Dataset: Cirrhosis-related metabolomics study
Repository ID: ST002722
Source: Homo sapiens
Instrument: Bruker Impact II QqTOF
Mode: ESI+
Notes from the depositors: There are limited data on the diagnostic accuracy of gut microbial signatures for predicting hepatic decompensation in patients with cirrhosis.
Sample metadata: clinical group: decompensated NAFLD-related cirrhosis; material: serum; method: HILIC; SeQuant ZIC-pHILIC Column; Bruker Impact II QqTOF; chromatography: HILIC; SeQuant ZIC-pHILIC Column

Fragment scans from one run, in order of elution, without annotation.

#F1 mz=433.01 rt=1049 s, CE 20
105.00 100
187.00 60
269.01 62
270.01 4

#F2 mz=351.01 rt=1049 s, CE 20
105.00 100
187.00 38
269.01 20

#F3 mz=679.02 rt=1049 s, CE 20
105.00 7
187.00 13
269.01 100
270.01 6
351.01 15
433.01 58
515.02 76
516.02 12
597.02 13
679.02 22

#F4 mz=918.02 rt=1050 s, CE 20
269.01 45
433.01 51
501.00 24
515.02 100
597.02 32
665.01 15
679.02 35
761.03 20
829.02 18
843.03 27

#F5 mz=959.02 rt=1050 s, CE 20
269.01 37
433.01 55
501.00 23
515.02 100
597.02 34
679.03 43
761.03 29
829.02 23
843.04 35
925.03 18

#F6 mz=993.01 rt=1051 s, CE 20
433.01 38
501.00 32
515.02 100
583.00 23
597.02 41
665.01 45
679.02 46
761.03 21
829.01 54
993.03 61

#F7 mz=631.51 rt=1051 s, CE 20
105.00 15
187.00 23
254.99 14
269.01 100
351.01 11
419.00 15
433.01 53
501.00 15
515.02 32
597.02 10

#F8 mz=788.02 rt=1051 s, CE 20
187.00 17
269.00 83
351.01 15
433.01 68
501.00 16
515.02 100
516.02 14
597.02 29
679.02 17
761.02 13

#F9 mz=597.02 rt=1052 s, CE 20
105.00 13
187.00 33
269.01 100
270.01 6
351.01 5
433.01 34
434.02 4
515.02 27
516.02 5
597.02 7

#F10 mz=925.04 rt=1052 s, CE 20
269.01 20
433.01 48
515.02 100
516.02 14
597.02 57
679.03 41
761.03 37
762.03 10
843.03 28
925.04 47

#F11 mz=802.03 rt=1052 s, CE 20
187.00 6
269.01 53
351.01 11
433.01 68
434.02 7
515.02 100
516.02 12
597.02 36
679.02 27
761.03 18

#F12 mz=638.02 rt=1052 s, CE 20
105.00 17
187.00 29
269.01 100
270.01 7
351.01 12
433.01 59
434.02 7
515.02 49
516.02 8
597.02 16

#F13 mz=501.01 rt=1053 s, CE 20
105.00 54
172.98 12
187.00 74
254.99 40
269.01 100
270.01 6
336.99 9
351.01 9
419.00 30
433.01 21

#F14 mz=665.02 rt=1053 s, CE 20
187.00 11
254.99 22
269.01 100
351.01 15
419.00 25
433.01 34
501.00 53
515.02 44
583.00 10
665.01 16

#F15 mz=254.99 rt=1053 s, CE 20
90.98 23
105.00 100
172.99 5
187.00 6

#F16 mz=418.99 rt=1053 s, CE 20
90.98 8
105.00 100
172.99 11
187.00 48
254.99 27
269.01 41

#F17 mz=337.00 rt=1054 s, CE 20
90.98 13
105.00 100
172.99 13
187.00 33
254.99 14
269.00 10

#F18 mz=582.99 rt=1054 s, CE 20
105.00 18
187.00 37
254.99 34
269.01 100
270.01 7
419.00 38
433.01 30
501.00 26
502.00 6
515.02 13

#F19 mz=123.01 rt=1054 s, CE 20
81.03 100

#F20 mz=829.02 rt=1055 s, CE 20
269.00 47
419.00 26
433.01 80
501.00 64
515.02 100
516.02 17
597.02 14
665.01 41
679.02 21
829.02 63

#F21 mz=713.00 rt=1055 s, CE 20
187.00 19
254.99 12
269.01 100
351.01 20
419.00 25
433.02 78
501.00 25
515.02 67
597.02 17
679.03 12

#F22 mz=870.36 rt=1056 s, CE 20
269.01 62
433.01 73
501.00 11
515.02 100
516.02 15
597.02 35
679.02 36
761.02 16
843.03 21

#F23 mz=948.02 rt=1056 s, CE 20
269.01 49
433.01 82
501.00 23
515.02 100
516.03 15
597.02 42
679.03 39
761.03 31
843.03 29
925.04 19

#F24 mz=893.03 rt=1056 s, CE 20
269.01 59
433.01 59
515.02 100
516.03 15
597.02 35
679.02 33
761.03 21
843.04 27

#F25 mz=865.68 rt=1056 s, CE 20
269.01 57
433.01 91
501.00 20
515.02 100
516.02 12
597.02 40
679.03 30
761.03 17
843.03 16

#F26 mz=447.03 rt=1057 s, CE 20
105.00 100
187.00 78
269.01 66

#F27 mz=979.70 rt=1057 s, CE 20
269.00 38
433.01 53
515.02 100
597.02 42
679.03 38
761.04 27
843.04 25
925.03 20

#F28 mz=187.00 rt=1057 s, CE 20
105.00 100
106.00 4

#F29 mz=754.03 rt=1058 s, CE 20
187.00 12
269.01 100
351.01 19
419.00 16
433.01 71
501.00 30
515.02 99
597.02 21
665.01 14
679.02 18

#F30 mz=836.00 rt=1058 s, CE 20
269.01 66
351.01 16
433.01 67
501.00 30
515.02 100
516.02 14
597.02 36
679.03 28
761.03 13
829.02 14
